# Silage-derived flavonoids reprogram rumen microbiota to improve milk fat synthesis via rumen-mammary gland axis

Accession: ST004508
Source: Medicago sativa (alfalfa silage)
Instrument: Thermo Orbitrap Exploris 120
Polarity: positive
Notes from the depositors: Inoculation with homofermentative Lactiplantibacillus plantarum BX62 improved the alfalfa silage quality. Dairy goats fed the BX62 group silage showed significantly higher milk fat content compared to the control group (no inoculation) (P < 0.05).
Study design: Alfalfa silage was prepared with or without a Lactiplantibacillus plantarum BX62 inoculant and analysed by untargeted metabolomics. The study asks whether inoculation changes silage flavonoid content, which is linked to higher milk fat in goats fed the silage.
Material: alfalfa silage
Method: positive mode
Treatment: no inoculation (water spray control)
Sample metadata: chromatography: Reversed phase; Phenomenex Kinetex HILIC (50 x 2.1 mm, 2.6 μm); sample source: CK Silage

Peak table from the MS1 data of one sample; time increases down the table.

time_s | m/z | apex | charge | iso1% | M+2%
38 | 180.0631 | 1.4e6 | - | - | -
38 | 356.1341 | 1.3e6 | - | - | -
38 | 280.1291 | 1.3e6 | - | - | -
38 | 194.1037 | 8.2e6 | 1 | 9 | -
38 | 223.1077 | 6.7e6 | - | - | -
38 | 230.0820 | 2.8e6 | - | - | -
38 | 178.1223 | 2.4e6 | - | - | -
38 | 226.0240 | 1.9e6 | - | - | -
38 | 306.1450 | 1.9e6 | - | - | -
38 | 191.0735 | 1.7e6 | - | - | -
39 | 267.1339 | 2.9e6 | - | - | -
39 | 200.0917 | 2.3e6 | - | - | -
39 | 394.1979 | 2.2e6 | - | - | -
39 | 138.0552 | 1.8e6 | - | - | -
39 | 298.1286 | 7.4e6 | 1 | 17 | -
39 | 100.0756 | 4.9e6 | - | - | -
39 | 224.1142 | 1.7e6 | - | - | -
39 | 175.0864 | 1.4e6 | - | - | -
39 | 438.1909 | 1.4e6 | - | - | -
39 | 216.1232 | 2.3e6 | - | - | -
39 | 251.1007 | 2.1e6 | - | - | -
39 | 342.1186 | 1.6e6 | - | - | -
40 | 229.1185 | 5.6e6 | - | - | -
40 | 170.0125 | 1.4e6 | - | - | -
40 | 158.0466 | 1.9e6 | - | - | -
40 | 215.0888 | 1.3e6 | - | - | -
40 | 179.1285 | 1.3e6 | - | - | -
41 | 189.0071 | 2.7e6 | - | - | -
41 | 247.1115 | 1.3e6 | - | - | -
41 | 184.0819 | 5.2e6 | 1 | 12 | -
41 | 223.1176 | 3.2e6 | - | - | -
41 | 344.2072 | 2.3e6 | - | - | -
41 | 203.1129 | 2.1e6 | - | - | -
41 | 457.1723 | 1.8e6 | - | - | -
41 | 388.1956 | 1.8e6 | - | - | -
41 | 91.0359 | 1.5e6 | - | - | -
42 | 261.0736 | 9.8e6 | 1 | 9 | 10
42 | 277.1050 | 7.0e6 | 1 | 10 | -
42 | 159.0328 | 3.9e6 | - | - | -
42 | 97.9912 | 3.6e6 | - | - | -
